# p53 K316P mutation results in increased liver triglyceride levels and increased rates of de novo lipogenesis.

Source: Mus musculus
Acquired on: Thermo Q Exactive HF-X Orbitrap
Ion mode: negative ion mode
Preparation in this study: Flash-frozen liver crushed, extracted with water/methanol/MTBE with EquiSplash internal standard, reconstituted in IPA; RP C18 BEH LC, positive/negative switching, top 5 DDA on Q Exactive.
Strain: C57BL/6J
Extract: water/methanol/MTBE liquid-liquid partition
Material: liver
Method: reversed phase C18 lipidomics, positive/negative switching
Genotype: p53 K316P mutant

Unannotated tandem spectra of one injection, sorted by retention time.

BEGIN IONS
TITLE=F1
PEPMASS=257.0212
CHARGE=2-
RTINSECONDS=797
60.654 8
86.516 8
118.351 7
130.816 10
162.369 7
171.694 8
212.782 8
213.014 100
216.989 27
218.887 22
228.989 8
END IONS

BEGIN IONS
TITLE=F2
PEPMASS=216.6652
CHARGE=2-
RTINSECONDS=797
68.797 36
84.470 35
88.681 38
166.992 55
192.752 38
197.002 100
218.871 67
218.894 78
END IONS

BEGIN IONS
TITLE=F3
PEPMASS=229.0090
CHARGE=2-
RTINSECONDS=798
229.009 100
230.012 2
END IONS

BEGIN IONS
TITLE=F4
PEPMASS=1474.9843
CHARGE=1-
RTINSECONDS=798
152.995 40
279.233 100
280.236 26
305.249 18
306.251 5
415.226 18
416.229 4
433.237 6
695.466 3
END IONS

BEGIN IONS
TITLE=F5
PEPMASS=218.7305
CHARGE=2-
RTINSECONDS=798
52.391 19
63.071 23
71.311 19
84.320 19
132.990 46
154.992 34
170.986 60
178.992 100
198.981 93
198.999 92
END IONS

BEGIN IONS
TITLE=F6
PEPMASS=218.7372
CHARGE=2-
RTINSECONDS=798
55.237 20
61.011 44
85.911 21
96.163 21
107.203 22
132.132 20
132.990 40
170.986 63
178.991 60
198.980 100
198.999 69
231.601 20
236.230 22
END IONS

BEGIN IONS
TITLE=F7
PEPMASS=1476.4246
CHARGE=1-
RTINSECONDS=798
152.995 52
153.998 4
279.233 100
280.236 51
281.240 8
305.249 16
306.251 10
415.227 12
416.228 10
433.235 7
434.239 4
696.471 3
722.482 3
END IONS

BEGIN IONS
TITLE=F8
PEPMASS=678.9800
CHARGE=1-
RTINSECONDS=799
61.009 6
61.013 5
88.941 4
119.834 5
166.992 100
181.002 5
302.247 5
314.986 16
331.244 4
678.981 15
END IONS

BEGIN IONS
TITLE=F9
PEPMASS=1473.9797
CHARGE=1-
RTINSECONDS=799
152.995 34
279.233 100
305.249 16
415.227 19
433.237 7
441.242 3
695.465 5
721.479 4
END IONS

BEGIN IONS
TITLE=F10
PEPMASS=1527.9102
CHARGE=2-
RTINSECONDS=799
189.439 13
204.999 12
279.234 100
297.457 14
297.842 13
322.214 13
612.958 14
1457.519 15
1469.956 18
END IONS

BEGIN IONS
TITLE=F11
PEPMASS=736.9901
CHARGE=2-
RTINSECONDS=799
53.621 17
58.749 15
61.003 33
103.852 16
120.314 16
132.077 16
136.778 17
279.235 100
305.247 24
366.691 18
385.294 19
END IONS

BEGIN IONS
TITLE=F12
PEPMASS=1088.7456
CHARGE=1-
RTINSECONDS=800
101.028 21
101.071 25
128.966 22
143.118 38
155.082 53
157.093 22
182.883 23
186.123 29
197.130 100
225.163 22
299.210 25
550.816 22
708.832 38
737.527 27
893.621 27
932.650 28
END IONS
